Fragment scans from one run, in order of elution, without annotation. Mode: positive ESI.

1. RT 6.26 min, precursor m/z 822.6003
strong (>30%): 764.5573 822.5962
medium (5-30%): 184.0743
weak (<5%): 59.0628 86.1001 185.0802 524.3096 806.5500 807.5642 808.5769 815.5591

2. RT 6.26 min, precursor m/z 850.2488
strong (>30%): 355.0693 371.1032 850.2560
medium (5-30%): 184.0722 221.0867 223.0650 281.0495 297.0866 341.0240 415.0395 429.0849 445.1152 503.0951 815.1922 815.2228
weak (<5%): 207.0340 266.9988 340.9979 400.9876 429.1117 445.1573 503.1297 577.1160 623.5146 792.5596 798.0561 806.5710 815.1675

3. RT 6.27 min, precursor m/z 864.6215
strong (>30%): 806.5667
medium (5-30%): 184.0742 864.6193

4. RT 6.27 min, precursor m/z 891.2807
strong (>30%): 806.5709 832.5806 833.5863 891.2834
medium (5-30%): 184.0747
weak (<5%): 59.0625 125.0003 185.0744 793.5413

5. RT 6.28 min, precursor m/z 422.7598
strong (>30%): 367.1944
medium (5-30%): 422.7638
weak (<5%): 71.0743 86.0994 125.0013 163.0158 166.0630 179.0376 181.0280 191.0367 283.2598 295.1947 313.2070 368.2017 372.2836 405.3438 405.3986 419.2505

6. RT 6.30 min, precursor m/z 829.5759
strong (>30%): 646.4860 770.4758
medium (5-30%): 184.0732 624.5043 645.4863 769.4775 771.5707 807.5746 808.5765
weak (<5%): 146.9834

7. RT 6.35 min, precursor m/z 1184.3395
strong (>30%): 758.5710 780.5561 782.5652 804.5429 828.5537 1184.3413
medium (5-30%): 184.0737 745.4588 759.5777 769.4969 781.5353 781.5677 783.5743 794.5676 805.5428 805.5795 806.5790
weak (<5%): 621.5043 767.5837 780.6021 783.5271 783.6022 785.5828 793.5912 806.5412 830.5663 832.5768 832.6012

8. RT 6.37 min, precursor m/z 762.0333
strong (>30%): 184.0737 185.0767
medium (5-30%): 186.0780 758.5650
weak (<5%): 125.0006 187.0807 496.3386

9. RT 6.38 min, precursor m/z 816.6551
strong (>30%): 758.5672
medium (5-30%): 184.0738

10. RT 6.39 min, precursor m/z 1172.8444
strong (>30%): 758.5625 759.5727 780.5500 781.5541 782.5685 804.5461 805.5522 1172.8282
medium (5-30%): 184.0735 621.4768 721.4520 722.4821 745.4598 746.4691 759.5526 770.5544 783.5659 792.5676 793.6074 794.5779 804.5828 806.5434 806.5791 828.5471 829.5540
weak (<5%): 185.0693 760.5818 795.6121

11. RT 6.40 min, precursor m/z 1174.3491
strong (>30%): 758.5631 782.5666 808.5823 832.5847
medium (5-30%): 184.0733 759.5687 780.5458 781.5510 783.5709 806.5660 807.5710 809.5865
weak (<5%): 721.4752 722.4795 760.5530 760.5768 760.5992 784.5569 784.5863 785.5644 804.5382 808.5314 829.5540 830.5507 831.5451 831.5796 833.5701 1174.3628

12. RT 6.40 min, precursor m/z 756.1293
strong (>30%): 184.0737
medium (5-30%): 185.0775 732.5590 754.1523
weak (<5%): 124.9987 222.9012 227.1774 721.4789 732.5984

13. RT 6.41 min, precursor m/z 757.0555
strong (>30%): 184.0745
medium (5-30%): 124.9986 185.0791 754.5349 757.0574
weak (<5%): 86.0965 458.2358 494.3293 732.5143 732.5659 733.5518 755.5474

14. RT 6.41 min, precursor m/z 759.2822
strong (>30%): 184.0738
medium (5-30%): 125.0007 185.0764 757.1361
weak (<5%): 86.0985 166.0635 184.9635 496.3390 497.3427 502.3292 503.3336 576.5060 756.1387

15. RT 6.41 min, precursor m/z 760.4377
strong (>30%): 184.0739 185.0770
medium (5-30%): 125.0007 186.0787 758.1346
weak (<5%): 86.0982 497.3427 498.3446

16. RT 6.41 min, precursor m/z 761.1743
strong (>30%): 184.0741 185.0770
medium (5-30%): 186.0782
weak (<5%): 86.0974 125.0006 187.0807 758.1372 759.1432

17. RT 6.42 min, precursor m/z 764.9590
strong (>30%): 579.5326 623.4986
medium (5-30%): 184.0739 580.5388 624.5071
weak (<5%): 185.0778 186.0803 327.2870 340.2834 575.4926 754.5824

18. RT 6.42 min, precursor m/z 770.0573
strong (>30%): 184.0734 758.5665 759.5688
medium (5-30%): 580.5357 581.5410 597.4859 598.4850 721.4728 722.4806 770.0550
weak (<5%): 124.9999 146.9810 185.0779 465.2317 478.3267 479.3180 502.3291 503.3141 575.5071 576.5044 579.5367 756.1283 760.5634 760.6062 761.5763 762.5804

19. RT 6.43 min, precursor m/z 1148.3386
strong (>30%): 758.5675 780.5507
medium (5-30%): 184.0740 721.4777 781.5509 1148.3374
weak (<5%): 597.4858 759.5717 759.6158 772.5966 778.0137

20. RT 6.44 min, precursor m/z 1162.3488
strong (>30%): 758.5670 808.5807
medium (5-30%): 184.0737 759.5706 782.5688 783.5698
weak (<5%): 760.5700 780.5499 781.5468 784.5791 806.5650 807.5694 809.5817 1162.3346

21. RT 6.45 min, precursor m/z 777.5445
strong (>30%): 777.5406
medium (5-30%): 478.3286 502.3270 649.4205
weak (<5%): 184.0728 443.2573 478.2597 479.3288 490.2990 502.2598 503.3282 509.3034 521.3002 575.4996 637.4240 649.9243 664.2573 719.5991 737.4445 758.5654 759.5758 760.5720 761.5734 772.5186 775.0330

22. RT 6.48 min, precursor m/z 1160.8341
strong (>30%): 758.5679 759.5714 780.5496 781.5541 782.5640 804.5465 1160.8400
medium (5-30%): 184.0737 721.4736 722.4844 783.5687 784.5833 805.5515 806.5692
weak (<5%): 597.4786 621.4830 720.5330 743.6095 746.5699 760.5798 768.5741 770.5706 772.5814 778.1152 785.6086 786.5935 808.5815 810.6006

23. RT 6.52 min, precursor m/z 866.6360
strong (>30%): 808.5830
medium (5-30%): 184.0735 866.6347

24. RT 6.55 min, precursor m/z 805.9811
strong (>30%): 184.0737 784.5822 785.5843
medium (5-30%): 185.0765 623.4998 747.4921 747.5731 758.5704 759.5721 786.5870
weak (<5%): 125.0005 146.9828 601.5153 621.4805 622.4913 746.4718 748.5653 760.5747 780.5510 781.5656 782.5632 803.9862

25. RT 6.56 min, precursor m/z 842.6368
strong (>30%): 784.5822
medium (5-30%): 184.0739 842.6360

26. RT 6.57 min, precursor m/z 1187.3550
strong (>30%): 758.5668 784.5829 806.5651 808.5852 1187.3571
medium (5-30%): 184.0734 747.4938 759.5731 780.5452 781.5535 782.5595 783.5643 785.5829 786.6001 796.5872 807.5687 809.5855 810.5955 830.5587 831.5626 832.5771
weak (<5%): 746.5742 747.5602 760.5747 797.5867 804.5574 805.5529 830.5837

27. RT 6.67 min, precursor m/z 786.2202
strong (>30%): 184.0736
medium (5-30%): 185.0766 186.0778
weak (<5%): 86.0981 125.0001 758.5675 783.0680 784.0617 784.5829

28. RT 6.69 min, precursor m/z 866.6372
strong (>30%): 808.5831
medium (5-30%): 184.0735 866.6354

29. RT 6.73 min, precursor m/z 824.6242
strong (>30%): 766.5703 824.6140
medium (5-30%): 184.0734

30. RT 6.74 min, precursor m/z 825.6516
strong (>30%): 767.5766
medium (5-30%): 184.0733 766.5724
weak (<5%): 185.0776

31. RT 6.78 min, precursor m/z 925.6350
strong (>30%): 731.6019
medium (5-30%): 184.0737 355.0684 356.0731 371.0991 372.1013 429.0826 430.0895 890.2203 925.6265
weak (<5%): 223.0618 266.9991 281.0511 341.0183 342.0174 415.0546 445.1119 445.1308 446.1199 504.1063 520.1369 652.1419 713.6063 784.5746 785.5825 793.6716 808.5726 891.2209

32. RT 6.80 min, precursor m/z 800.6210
strong (>30%): 742.5748 800.6104
medium (5-30%): 184.0734
weak (<5%): 185.0767 741.4675 768.5811 772.5808 773.5783 784.5815

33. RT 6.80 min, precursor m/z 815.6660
strong (>30%): 184.0739 757.6221 815.6546
medium (5-30%): 632.5117 756.5036
weak (<5%): 86.0959 185.0748 610.5405 630.5537 631.5051 756.4706 757.5336 792.5662 794.6058 797.6368

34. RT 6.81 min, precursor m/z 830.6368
strong (>30%): 772.5831
medium (5-30%): 184.0732 830.6406
weak (<5%): 647.4986 771.4880

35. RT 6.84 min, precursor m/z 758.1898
strong (>30%): 184.0735
weak (<5%): 86.0971 124.9998 185.0761 739.6109 740.6097 756.1429

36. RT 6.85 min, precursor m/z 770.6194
strong (>30%): 184.0735 760.5812 761.5858 762.5883
medium (5-30%): 185.0765 186.0778 763.5906
weak (<5%): 629.5396 768.1267

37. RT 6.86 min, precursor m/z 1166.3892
strong (>30%): 760.5800 761.5878 810.5969 811.6039
medium (5-30%): 184.0736 744.5879 762.5848 768.5868 769.5759 782.5614 794.5982 812.5947
weak (<5%): 734.5573 742.5793 743.5699 758.5912 763.6153 770.5972 783.5573 784.5734 785.5910 795.5909 795.6136 796.5969 809.5693 812.6338 816.6115 834.5768

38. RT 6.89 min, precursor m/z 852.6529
strong (>30%): 794.6026
medium (5-30%): 184.0734 852.6534

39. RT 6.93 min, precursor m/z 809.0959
strong (>30%): 184.0732
medium (5-30%): 625.5177 626.5175 749.5108 750.5071 760.5812 761.5859 782.5674 783.5681
weak (<5%): 86.0975 125.0013 146.9826 185.0761 599.5018 603.5302 604.5397 673.5178 674.5189 723.4932 724.4994 784.5811 786.5940 787.6061 788.6002 789.6129 791.6377 797.5095 798.5128

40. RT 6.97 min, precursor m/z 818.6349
strong (>30%): 760.5839
medium (5-30%): 184.0740 810.5974
weak (<5%): 633.5802 677.5500 786.6002

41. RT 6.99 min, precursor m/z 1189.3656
strong (>30%): 760.5897 782.5691 786.5984 787.6064 808.5787 810.6035 832.5778 1189.3822
medium (5-30%): 184.0735 748.5894 758.5670 761.5889 770.5963 771.6038 772.5751 783.6071 788.6041 794.5803 806.5640 809.5927 811.6058 812.6141 833.5914
weak (<5%): 723.5033 768.6029 784.5665 784.6570 834.5793

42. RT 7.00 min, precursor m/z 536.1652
strong (>30%): 281.0511 503.1081 536.1646
medium (5-30%): 147.0656 221.0836 299.0612 326.9656 341.0157 415.0351 519.1366
weak (<5%): 73.0487 149.0448 207.0322 223.0615 248.9888 265.0191 297.0829 324.9822 344.9809 359.0266

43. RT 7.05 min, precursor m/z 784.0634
strong (>30%): 184.0743
medium (5-30%): 762.5855 763.5745
weak (<5%): 86.0994 125.0001 185.0767 724.5103 760.5845 761.5887 764.5889 765.6188 781.0884 781.5443 782.0768

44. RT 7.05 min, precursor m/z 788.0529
strong (>30%): 184.0736 185.0768
medium (5-30%): 125.0008 785.0743
weak (<5%): 86.0982 166.0630 186.0788 524.3714 525.3716

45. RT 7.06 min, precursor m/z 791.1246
strong (>30%): 184.0732 185.0769 186.0771
medium (5-30%): 187.0799 188.0866 605.5576 606.5583 760.5795 761.5912 786.5948 788.6204
weak (<5%): 125.0001 127.0055 606.5380 649.5242 650.5131 747.4810 761.5604

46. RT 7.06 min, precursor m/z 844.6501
strong (>30%): 786.5977
medium (5-30%): 184.0739 844.6511

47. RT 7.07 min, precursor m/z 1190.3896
strong (>30%): 786.5965 808.5787 1190.3770
medium (5-30%): 184.0729 749.5045 787.6046 809.5814 810.6017
weak (<5%): 625.5114 760.5845 774.6049 774.6413 784.5923 788.5956 800.6155 832.5995

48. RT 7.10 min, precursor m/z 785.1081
strong (>30%): 184.0734
medium (5-30%): 185.0771 760.5817 761.5825 782.5688 783.5662
weak (<5%): 86.0967 125.0002 599.4998 600.5087 603.5266 604.5336 625.5168 626.5218 723.4852 749.5034 759.5772 783.0682

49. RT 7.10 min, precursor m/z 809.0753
strong (>30%): 184.0733 625.5141 749.5051 750.5087 786.6027 787.6028 788.6070
medium (5-30%): 146.9827 185.0780 603.5333 604.5350 626.5168 789.6105 809.0854
weak (<5%): 86.0973 789.5735 790.6031

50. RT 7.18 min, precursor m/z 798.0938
strong (>30%): 184.0740 786.5988 787.6038
medium (5-30%): 625.5172 749.5096 750.5092 798.0906
weak (<5%): 86.0992 125.0004 146.9823 185.0777 502.3262 603.5375 626.5184 738.5154 788.6060 789.6172

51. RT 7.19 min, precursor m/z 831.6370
strong (>30%): 184.0731 772.5588 773.5864 786.6012
medium (5-30%): 185.0792 279.0933 648.5021 648.5677 744.5649 773.6375 787.6017 810.5977 811.6180 829.0134
weak (<5%): 186.0748 186.0837 535.5374 580.5252 772.4818 772.6195 808.5847 813.6660

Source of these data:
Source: Homo sapiens
Study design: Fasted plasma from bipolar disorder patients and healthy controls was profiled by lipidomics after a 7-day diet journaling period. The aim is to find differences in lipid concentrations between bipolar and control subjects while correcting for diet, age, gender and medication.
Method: positive mode QTOF
Material: fasted plasma
Clinical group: healthy control
Project: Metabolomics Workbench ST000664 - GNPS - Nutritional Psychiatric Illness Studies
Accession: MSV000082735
